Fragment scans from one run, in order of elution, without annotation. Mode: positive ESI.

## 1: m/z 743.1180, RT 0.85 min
strong (>30%): 622.027
medium (5-30%): 105.069 122.097 623.034
weak (<5%): 540.001 551.052

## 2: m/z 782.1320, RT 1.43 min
strong (>30%): 144.081
medium (5-30%): 145.084 161.108 622.029
weak (<5%): 623.032

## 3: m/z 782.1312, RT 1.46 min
strong (>30%): 144.081
medium (5-30%): 145.087 161.107 622.031
weak (<5%): 157.083

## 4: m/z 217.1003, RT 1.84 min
strong (>30%): 144.080
medium (5-30%): 84.960 130.064 143.077 145.082 194.943
weak (<5%): 151.933 186.929

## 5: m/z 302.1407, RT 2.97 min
strong (>30%): 148.076
medium (5-30%): 107.050 117.067 119.048 145.065 149.076 163.037 171.078 177.079 239.108 241.088 254.178 256.134 283.099
weak (<5%): 121.063 130.065 133.066 146.072 178.030 209.082 219.086 239.071 266.122 285.187

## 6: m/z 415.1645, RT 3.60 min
strong (>30%): 227.059 245.070 263.081
medium (5-30%): 209.049 228.062 246.073 264.084 281.090 415.164
weak (<5%): 153.022 189.043

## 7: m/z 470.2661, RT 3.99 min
strong (>30%): 345.182 470.268
medium (5-30%): 109.103 110.071 123.044 139.078 141.066 156.075 166.084 188.106 267.118 279.131 282.104 297.134 303.168 346.188 357.167 379.099 467.229 468.299
weak (<5%): 160.074 208.075 255.181 257.108 263.086 315.049 467.270

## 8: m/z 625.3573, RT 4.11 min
strong (>30%): 622.029
medium (5-30%): 477.992 540.007 623.032
weak (<5%): 393.971 468.251 475.995 558.021 593.334

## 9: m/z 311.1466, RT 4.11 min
strong (>30%): 263.083
medium (5-30%): 81.033 81.070 109.066 123.080 123.116 133.100 137.097 145.101 150.099 156.077 159.117 160.996 169.071 173.132 179.098 180.082 181.082 185.128 206.082 207.091 237.113 237.157 245.073 255.063 264.085 266.091 311.147
weak (<5%): 121.047 137.057 149.063 235.078 247.079 249.078 292.221 309.087

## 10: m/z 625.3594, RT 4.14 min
strong (>30%): 622.029
medium (5-30%): 540.005 623.032
weak (<5%): 468.250 477.989 558.017

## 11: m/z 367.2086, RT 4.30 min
strong (>30%): 367.207
medium (5-30%): 107.086 123.046 137.058 149.096 255.121 325.071 343.087 365.193
weak (<5%): 123.081 160.121 181.089 189.129 235.100 237.125

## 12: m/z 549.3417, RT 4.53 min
strong (>30%): 299.176 300.184 549.342
medium (5-30%): 301.187 424.260 425.268 426.268
weak (<5%): 302.190

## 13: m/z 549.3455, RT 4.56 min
strong (>30%): 299.177 300.184 549.344
medium (5-30%): 84.081 123.042 157.016 301.189 307.161 424.261 425.265 426.273 547.337
weak (<5%): 219.137 267.120 295.114 295.147 546.339 547.280

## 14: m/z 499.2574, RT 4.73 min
strong (>30%): 269.106 287.117 305.128
medium (5-30%): 251.094 288.121 306.133 323.141 499.257
weak (<5%): 123.042 257.107 270.107 271.112

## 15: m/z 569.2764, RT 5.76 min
strong (>30%): 569.274
medium (5-30%): 123.041 179.069 193.087 237.111 488.273
weak (<5%): 137.059 168.082 197.078 200.144 209.074 220.039 253.143 267.121 295.145 333.161 341.142

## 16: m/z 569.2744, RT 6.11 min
strong (>30%): 569.276
medium (5-30%): 123.041 142.937 497.285 541.286
weak (<5%): 123.082 145.054 163.069 187.026 193.081 195.099 197.079 251.126 267.121 277.220 291.162 293.132 293.174 309.169 347.140 353.210 498.295 523.231 526.249 567.265

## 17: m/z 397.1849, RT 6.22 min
strong (>30%): 121.062 123.043 137.057 147.116 157.016 163.151 195.102 207.101 209.076 237.164 267.126 379.313

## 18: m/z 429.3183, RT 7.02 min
strong (>30%): 429.321
medium (5-30%): 123.043 177.164 181.083 223.096 355.216 373.222
weak (<5%): 109.061 109.101 169.083 175.028 175.144 197.079 203.178 255.124 295.245 409.339 427.236

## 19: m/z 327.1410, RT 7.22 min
strong (>30%): 77.007 121.063 147.082 186.224 197.078
medium (5-30%): 81.068 121.101 133.100 134.050 164.079 175.031 184.203 187.230

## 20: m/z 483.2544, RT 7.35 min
strong (>30%): 123.043 123.081 133.102 137.057 163.076 179.068 181.084 193.082 195.099 209.072 223.094 235.129 237.112 267.121 295.153 481.367
medium (5-30%): 180.107 235.099 239.126 481.329

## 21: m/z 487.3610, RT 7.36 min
strong (>30%): 487.363
medium (5-30%): 133.101
weak (<5%): 95.085 121.062 123.041 123.083 134.106 157.101 171.105 175.038 197.079 209.076 237.114 239.086 249.111

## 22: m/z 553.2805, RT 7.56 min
strong (>30%): 553.283
medium (5-30%): 123.043 237.114 283.118 295.153 307.155 481.291 485.301 525.289 535.270 551.261 551.352
weak (<5%): 175.033 195.099 210.084 223.094 281.129 451.224 462.233 463.225 536.269

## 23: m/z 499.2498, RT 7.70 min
strong (>30%): 123.042 181.084 197.078 237.108 251.120 295.152 497.360
medium (5-30%): 121.064 135.116 137.059 165.088 177.090 183.065 191.069 195.056 195.097 209.078 235.130 251.085 255.119 259.125 267.118 269.143 293.141 311.150 353.185 369.188 422.988 497.253

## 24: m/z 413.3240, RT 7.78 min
strong (>30%): 413.326
medium (5-30%): 109.102 123.042 137.055 173.130 223.095 255.120

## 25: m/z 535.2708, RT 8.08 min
strong (>30%): 535.272
weak (<5%): 95.049 111.081 123.042 137.054 138.064 153.018 181.079 193.081 197.075 255.118 279.121 282.278 293.137 463.290 476.261 507.273 533.270 533.362

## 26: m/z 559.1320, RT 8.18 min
strong (>30%): 559.131
medium (5-30%): 123.043 177.087 181.082 195.096 197.080 209.080 223.096 235.138 237.107 239.090 255.119 283.117 295.151 311.146 327.136 329.153 557.297
weak (<5%): 103.016 137.059 211.093 284.121 309.166

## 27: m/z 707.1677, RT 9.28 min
strong (>30%): 707.168
medium (5-30%): 123.041 197.079 329.157
weak (<5%): 125.017 139.073 179.067 181.084 193.081 195.098 198.082 211.095 213.107 235.131 237.110 253.140 255.125 267.121 307.154 311.142 313.164 327.141 353.159 355.070 356.072 361.023 367.183 369.160 381.183 385.181 389.165 401.212 403.188 423.198 443.225 705.379

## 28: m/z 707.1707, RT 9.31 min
strong (>30%): 707.168
medium (5-30%): 123.040 137.059 138.067 163.072 179.071 181.085 183.061 197.077 200.952 211.096 221.112 223.096 226.950 237.110 237.144 253.106 253.143 255.119 285.141 295.153 295.188 299.150 307.155 311.149 321.148 325.171 329.158 369.201 370.188 387.201 388.202 399.191 403.182 421.224 705.384

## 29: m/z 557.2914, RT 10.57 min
strong (>30%): 123.042 137.058 181.084 193.085 195.100 197.077 237.109 251.126 255.118 295.151 311.146 557.296
medium (5-30%): 90.976 121.064 177.089 179.066 179.104 183.065 209.077 211.095 216.923 221.116 223.091 226.953 235.132 253.105 271.116 293.135 309.166 311.179 313.161 329.157 351.219 353.188 365.193 555.276

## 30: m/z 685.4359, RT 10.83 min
strong (>30%): 685.435
medium (5-30%): 123.043
weak (<5%): 137.055 139.074 158.965 163.074 181.083 193.084 195.097 197.080 209.077 211.092 216.925 221.117 223.097 226.951 237.110 249.108 251.126 253.105 255.120 267.122 269.134 295.152 311.149 313.164 323.145 325.163 329.158 339.180 341.153 369.187 381.190 385.184 399.206 683.348

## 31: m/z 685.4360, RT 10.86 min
strong (>30%): 685.436
weak (<5%): 123.042 132.988 137.058 158.964 163.075 165.051 179.068 181.087 183.063 193.083 195.098 197.078 209.077 216.923 221.112 223.095 226.949 235.131 237.107 239.128 251.127 253.104 255.120 267.121 269.137 295.151 307.156 311.144 313.159 325.160 329.159 341.158 369.191 381.191 397.184

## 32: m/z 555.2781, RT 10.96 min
strong (>30%): 123.042 137.058 181.084 197.079 209.079 216.922 237.111 255.120 293.139 295.154 311.148
medium (5-30%): 90.976 138.066 158.965 163.076 179.067 179.105 183.062 193.083 195.098 223.094 226.952 239.128 265.106 277.142 279.119 293.172 307.152 335.182 351.177 352.177 353.195 365.191 367.211 553.303 555.279

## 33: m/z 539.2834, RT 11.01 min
strong (>30%): 123.043 137.057 163.074 179.068 181.083 193.082 195.099 209.077 223.093 235.130 237.110 282.282 295.152 351.175 537.262 539.283
medium (5-30%): 158.965 177.089 200.954 211.095 221.115 239.127 249.111 251.124 265.105 267.120 281.137 293.136 293.174 307.151 309.165 311.145 335.186 353.197 409.218 537.307

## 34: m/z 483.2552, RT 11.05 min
strong (>30%): 123.042 137.057 177.092 179.069 181.084 193.084 195.099 223.095 235.131 237.109 293.136 295.152 311.146
medium (5-30%): 121.063 125.022 163.074 179.105 183.062 197.078 209.080 209.115 221.113 235.092 238.112 251.126 253.102 253.143 255.121 277.141 291.157 293.173 351.177 423.237 481.240 481.272 483.257

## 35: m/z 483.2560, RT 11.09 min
strong (>30%): 123.042 163.074 177.090 179.069 179.105 181.084 195.100 209.078 221.115 223.092 237.109 295.151 353.194 481.274 483.255
medium (5-30%): 121.062 137.058 153.055 183.067 193.082 197.078 235.130 237.144 251.125 253.105 253.140 255.119 265.105 267.123 277.141 281.139 293.137 293.171 311.145 351.183 481.248

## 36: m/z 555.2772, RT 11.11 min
strong (>30%): 123.042 181.084 195.099 197.076 223.094 226.952 235.130 237.110 255.120 267.122 295.153 553.286 555.276
medium (5-30%): 90.977 121.061 137.059 158.963 177.088 179.068 179.104 183.062 193.084 209.078 211.094 216.922 221.113 251.123 253.143 293.133 307.153 309.130 309.168 311.143 323.144 365.193 425.213

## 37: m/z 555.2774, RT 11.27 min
strong (>30%): 123.042 137.059 158.965 163.074 177.089 179.068 181.083 193.084 195.100 209.079 223.094 226.953 237.110 251.127 255.123 267.120 283.115 295.152 311.148 351.179 553.291
medium (5-30%): 121.062 179.105 197.076 211.096 216.922 221.115 251.090 253.143 281.134 293.134 309.170 323.147 325.162 365.194 367.175

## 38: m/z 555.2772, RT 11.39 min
strong (>30%): 123.042 137.057 163.073 177.090 179.067 179.105 181.084 193.085 195.099 197.079 209.080 221.114 223.093 226.951 235.129 237.110 239.092 239.125 253.143 255.121 277.143 279.121 295.151 307.154 311.144 325.161 351.177 553.267 555.275
medium (5-30%): 183.063 251.124 293.136 309.169 323.150 365.195 367.209

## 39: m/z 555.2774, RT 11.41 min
strong (>30%): 123.042 137.058 163.072 177.089 179.066 181.085 195.100 197.079 209.078 221.116 226.952 235.129 237.110 251.126 255.119 295.150 311.147
medium (5-30%): 179.103 183.062 191.027 223.095 253.137 267.121 277.143 293.133 293.171 309.168 323.148 325.163 351.178 365.191 367.208 552.628 553.263 553.311 555.283

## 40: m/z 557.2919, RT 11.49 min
strong (>30%): 123.042 137.058 158.964 179.067 181.083 193.085 195.099 197.077 209.079 223.092 226.952 237.110 239.125 251.125 255.120 295.154 311.146 555.286 557.287
medium (5-30%): 121.063 138.064 165.053 177.089 179.104 183.064 211.095 235.132 253.105 253.141 269.136 277.140 293.137 293.172 297.129 309.165 329.156

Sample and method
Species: Ceratotherium simum simum
Mass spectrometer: maXis
Study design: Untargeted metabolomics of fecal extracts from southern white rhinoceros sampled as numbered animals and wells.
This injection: method: C18 RP-UHPLC, positive mode, Bruker maXis Impact; extract: methanol; material: feces
Dataset: SD Zoo - TheWilds - Maxis
MassIVE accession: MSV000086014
